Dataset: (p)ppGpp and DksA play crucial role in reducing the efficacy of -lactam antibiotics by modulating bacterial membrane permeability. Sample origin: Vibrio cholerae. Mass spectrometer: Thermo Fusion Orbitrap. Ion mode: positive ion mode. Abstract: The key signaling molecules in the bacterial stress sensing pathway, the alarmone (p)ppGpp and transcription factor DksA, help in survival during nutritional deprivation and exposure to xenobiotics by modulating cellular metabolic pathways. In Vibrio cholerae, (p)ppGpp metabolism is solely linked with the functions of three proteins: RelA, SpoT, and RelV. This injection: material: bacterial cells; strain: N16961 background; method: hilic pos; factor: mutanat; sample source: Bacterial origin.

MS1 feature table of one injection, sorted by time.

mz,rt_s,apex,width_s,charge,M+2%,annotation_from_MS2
473.265,72,6.1e6,11,1,4,
460.269,72,1.9e6,9,1,4,C26H38NO6+
511.303,72,5.5e5,9,1,-,
493.292,72,4.4e5,5,1,-,
311.258,72,2.5e5,7,1,-,C19H35O3+
549.259,72,1.6e5,7,-,-,
448.233,72,9.7e4,7,-,-,
339.289,72,9.5e4,7,-,-,
747.534,72,8.8e4,5,-,-,
485.288,73,1.1e6,7,1,-,C22H46O9P+
467.277,73,8.2e5,7,1,-,
483.272,73,3.3e5,7,1,-,C22H43O9P [M+H]+
523.243,73,2.7e5,7,-,-,
449.266,73,2.6e5,7,-,-,
465.261,73,2.1e5,7,1,-,
313.274,73,1.6e5,7,1,-,
521.228,73,1.1e5,7,-,-,
501.353,75,1.9e5,7,-,-,
112.896,75,1.1e5,7,-,-,
316.212,77,6.3e5,7,1,-,C16H30NO5+
383.264,77,2.3e5,7,-,-,
529.385,77,1.3e5,7,-,-,
499.338,77,8.2e4,7,-,-,
716.523,79,4.2e6,5,1,7,PE 34:2; C39H74NO8P [M+H]+
728.463,79,3.7e5,7,1,7,
726.447,79,3.6e5,7,1,-,
325.222,79,3.2e5,5,-,-,
755.482,79,1.2e5,5,-,-,
690.507,80,5.8e6,7,1,9,
688.491,80,5.4e6,7,1,-,
290.269,80,3.4e6,5,1,-,C16H36NO3+
662.476,80,1.2e6,7,1,-,
485.358,80,8.7e5,9,1,4,C26H49N2O6+
243.183,80,8.2e5,9,2,-,
344.316,80,2.1e5,11,-,-,
664.493,80,2.0e5,7,1,-,
351.249,80,1.5e5,5,-,-,
634.444,80,1.2e5,5,1,-,
758.497,80,1.2e5,7,-,-,
704.486,80,1.1e5,5,-,-,
678.471,80,8.6e4,5,-,-,
274.274,82,3.3e7,9,1,1,
302.305,82,1.8e7,7,1,13,
454.293,82,1.4e7,7,1,3,LPE 16:0; C21H44NO7P [M+H]+
480.309,82,1.1e7,5,1,4,LPE 18:1; C23H46NO7P [M+H]+
452.277,82,8.6e6,5,1,-,LPE 16:1; C21H42NO7P [M+H]+
330.337,82,6.9e6,7,1,7,C20H44NO2+
318.300,82,5.1e6,7,1,1,
346.332,82,2.4e6,7,1,3,
374.363,82,1.9e6,9,1,-,
356.352,82,1.5e6,5,1,-,
343.296,82,1.1e6,5,1,-,Lauramidopropyl betaine; C19H38N2O3 [M+H]+
426.261,82,1.1e6,5,1,-,
364.261,82,5.7e5,5,-,-,
358.368,82,5.3e5,5,1,-,C22H48NO2+
494.324,82,3.6e5,5,1,-,
304.248,82,3.2e5,5,1,-,
482.324,82,3.2e5,5,1,-,
335.254,82,2.4e5,5,1,-,
371.327,82,2.3e5,5,-,-,
400.379,82,2.2e5,5,1,-,
306.264,82,2.0e5,7,1,-,
402.394,82,1.9e5,5,-,-,
316.321,82,1.8e5,7,1,-,
521.335,82,1.7e5,7,1,27,
288.290,82,1.5e5,7,-,-,
362.327,82,1.3e5,7,-,-,
706.502,82,1.3e5,7,-,-,
381.251,82,1.2e5,5,-,-,
450.322,82,1.2e5,5,1,-,
436.282,82,1.2e5,5,-,-,
258.279,82,1.2e5,5,-,-,
286.310,82,1.1e5,5,-,-,
399.358,82,1.0e5,7,-,-,
337.105,82,1.0e5,5,-,-,
313.274,82,9.3e4,7,-,-,
478.197,82,8.3e4,5,-,-,
492.249,84,6.4e5,7,1,6,
518.264,84,4.4e5,7,1,5,C23H46KNO7P+
490.233,84,3.9e5,7,1,6,
230.248,84,1.4e5,7,-,-,
288.253,84,1.4e5,11,1,-,
476.275,84,8.8e4,7,-,-,
530.205,86,9.6e4,9,-,-,
340.259,87,2.4e5,16,1,-,
453.344,87,1.7e5,14,1,-,
285.229,87,1.1e5,11,-,-,
566.428,87,8.2e4,11,1,-,
298.097,89,3.7e5,21,1,5,5'-methylthioadenosine; C11H15N5O3S [M+H]+
227.175,89,2.9e5,14,1,-,C12H23N2O2+
245.186,89,1.5e5,12,1,-,
136.940,91,1.7e5,23,-,-,
164.093,91,1.2e5,14,-,-,
114.893,91,1.0e5,19,-,-,
296.136,93,1.3e6,21,1,-,
123.055,93,2.8e5,16,1,-,
218.211,93,1.6e5,11,1,-,
112.896,96,3.0e5,19,-,-,
358.368,100,1.2e5,9,-,-,
330.337,102,1.8e6,11,1,2,C20H44NO2+
